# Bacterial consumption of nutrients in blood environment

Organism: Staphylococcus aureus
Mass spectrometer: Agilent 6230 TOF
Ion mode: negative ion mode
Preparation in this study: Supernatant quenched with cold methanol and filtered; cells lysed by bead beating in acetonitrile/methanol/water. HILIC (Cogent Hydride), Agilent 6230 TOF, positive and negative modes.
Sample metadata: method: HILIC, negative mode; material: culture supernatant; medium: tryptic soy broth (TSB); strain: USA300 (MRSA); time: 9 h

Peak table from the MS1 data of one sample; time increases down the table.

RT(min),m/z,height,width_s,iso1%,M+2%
2.97,247.063,6.1e3,10,-,-
2.97,929.130,5.7e3,13,-,-
2.99,787.193,1.9e4,16,37,-
2.99,526.125,1.4e4,10,-,-
2.99,364.158,1.3e4,12,-,-
2.99,689.216,1.3e4,17,41,-
2.99,280.053,5.3e3,9,-,-
3.01,244.066,1.8e4,14,-,-
3.01,983.994,1.6e4,139,-,-
3.01,200.066,9.1e3,11,-,-
3.01,809.174,8.4e3,16,-,-
3.01,314.056,7.5e3,20,-,-
3.01,309.086,5.6e3,10,-,-
3.02,539.993,2.2e4,17,17,-
3.02,561.975,2.1e4,20,18,-
3.02,426.139,1.1e4,14,-,-
3.02,496.240,1.0e4,14,-,-
3.02,580.201,1.0e4,17,-,-
3.02,627.217,7.1e3,16,-,-
3.02,914.305,7.0e3,10,53,-
3.04,298.044,2.4e4,12,-,-
3.04,659.952,1.9e4,18,-,-
3.04,463.999,1.7e4,24,-,-
3.04,681.934,1.3e4,20,-,-
3.04,545.117,1.1e4,11,-,-
3.04,779.913,8.2e3,20,-,-
3.04,418.003,6.8e3,13,-,-
3.04,512.233,6.6e3,14,-,-
3.04,513.206,6.0e3,9,-,-
3.04,366.031,5.9e3,8,-,-
3.04,373.067,5.4e3,12,-,-
3.06,236.045,2.8e4,11,-,-
3.06,441.102,2.1e4,27,-,-
3.06,564.207,1.2e4,15,46,-
3.06,303.084,1.2e4,17,-,-
3.06,501.135,5.3e3,14,-,-
3.07,434.144,1.2e4,17,-,-
3.07,689.088,1.1e4,14,38,-
3.07,703.916,1.0e4,25,-,-
3.07,442.157,1.0e4,7,-,-
3.07,457.100,1.0e4,24,-,-
3.07,497.238,5.3e3,11,-,-
3.09,482.223,2.8e4,16,-,-
3.09,141.923,1.4e4,108,-,-
3.09,426.133,1.0e4,7,-,-
3.09,801.893,7.4e3,18,-,-
3.09,436.141,6.0e3,26,-,-
3.09,398.155,5.7e3,14,-,-
3.09,346.063,5.6e3,6,-,-
3.09,520.193,5.5e3,14,-,-
3.11,583.957,1.3e4,19,-,-
3.11,350.038,7.3e3,8,-,-
3.12,466.229,1.4e4,15,39,-
3.12,518.201,1.4e4,17,-,-
3.12,401.999,1.2e4,27,-,-
3.12,502.179,6.2e3,9,-,-
3.12,672.186,5.9e3,11,-,-
3.12,497.212,5.8e3,6,-,-
3.14,699.187,3.9e4,21,34,-
3.14,388.073,8.3e3,12,-,-
3.14,456.160,8.2e3,7,-,-
3.14,412.029,8.2e3,34,-,-
3.14,828.230,7.8e3,26,-,-
3.14,454.132,6.1e3,16,-,-
3.14,346.073,6.0e3,7,-,-
3.14,448.083,5.7e3,17,-,-
3.16,602.215,1.8e4,28,-,-
3.16,140.931,1.3e4,99,-,-
3.16,313.112,1.2e4,26,-,-
3.16,521.956,9.0e3,29,-,-
3.16,264.065,7.8e3,5,-,-
3.16,197.807,5.3e3,38,-,-
3.17,350.097,2.4e4,27,-,-
3.17,386.081,1.8e4,9,-,-
3.17,442.165,1.1e4,9,-,-
3.17,275.065,1.0e4,14,-,-
3.17,352.099,6.4e3,4,-,-
3.17,653.317,5.7e3,14,-,-
3.19,81.978,4.2e4,79,-,-
3.19,327.129,3.2e4,23,-,-
3.19,478.169,1.9e4,22,35,56
3.19,195.049,1.9e4,44,-,-
3.19,136.972,1.6e4,52,-,-
3.19,397.099,8.0e3,36,-,-
3.19,428.156,7.5e3,20,-,-
3.19,543.221,6.5e3,11,-,-
3.19,374.136,6.0e3,6,-,-
3.19,204.971,5.9e3,112,-,-
3.19,464.128,5.7e3,5,-,-
3.19,909.468,5.6e3,26,-,-
3.19,107.991,5.5e3,82,-,-
3.21,849.339,1.5e4,16,47,-
3.21,124.954,1.4e4,102,-,-
3.21,448.160,1.4e4,18,-,-
3.21,252.907,1.1e4,64,-,-
3.21,906.458,9.0e3,16,50,-
3.21,315.046,7.1e3,8,-,-
3.21,285.045,5.4e3,9,-,-
3.22,154.927,2.0e4,79,-,-
3.22,287.122,1.7e4,51,-,-
